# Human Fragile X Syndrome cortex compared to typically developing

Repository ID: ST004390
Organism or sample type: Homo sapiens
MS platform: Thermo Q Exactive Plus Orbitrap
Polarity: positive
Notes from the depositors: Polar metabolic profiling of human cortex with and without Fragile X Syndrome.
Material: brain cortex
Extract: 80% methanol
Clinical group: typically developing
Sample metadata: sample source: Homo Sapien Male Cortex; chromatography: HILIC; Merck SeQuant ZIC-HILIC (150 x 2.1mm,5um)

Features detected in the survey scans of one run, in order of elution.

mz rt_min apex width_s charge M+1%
209.190 0.73 2.9e4 16 - -
212.105 0.76 5.4e4 22 - -
190.050 0.76 2.6e4 10 - -
246.133 0.78 2.5e4 13 - -
212.087 0.80 6.2e4 25 - -
133.086 0.80 2.6e4 19 - -
117.066 0.80 2.5e4 28 - -
119.086 0.83 4.9e5 18 - -
235.169 0.83 3.1e4 22 - -
118.069 0.83 3.0e4 9 - -
143.040 0.83 2.9e4 9 - -
136.076 0.85 4.4e4 55 - -
202.108 0.85 3.8e4 70 - -
235.080 0.85 3.6e4 55 - -
103.087 0.85 3.2e4 54 - -
164.136 0.85 3.1e4 41 - -
173.155 0.85 3.0e4 9 - -
536.165 0.85 3.0e4 34 - -
170.129 0.85 2.0e4 10 - -
396.915 0.85 1.9e4 10 - -
224.914 0.88 4.6e5 6 - -
226.913 0.88 3.7e5 6 - -
105.954 0.88 3.6e5 7 - -
121.966 0.88 1.4e5 7 - -
131.962 0.88 7.9e4 4 - -
123.965 0.88 5.3e4 44 - -
118.083 0.88 5.1e4 29 - -
399.250 0.88 3.9e4 44 - -
290.269 0.88 3.5e4 42 - -
185.082 0.88 3.2e4 39 - -
203.107 0.88 2.5e4 12 - -
209.129 0.88 2.3e4 10 - -
136.048 0.90 4.0e4 19 - -
391.284 0.90 3.0e4 18 - -
101.071 0.90 3.0e4 19 - -
212.033 0.90 2.8e4 25 - -
295.226 0.90 2.6e4 13 - -
92.037 0.95 4.6e5 143 - -
217.107 0.95 5.0e4 51 - -
215.094 0.95 3.1e4 29 - -
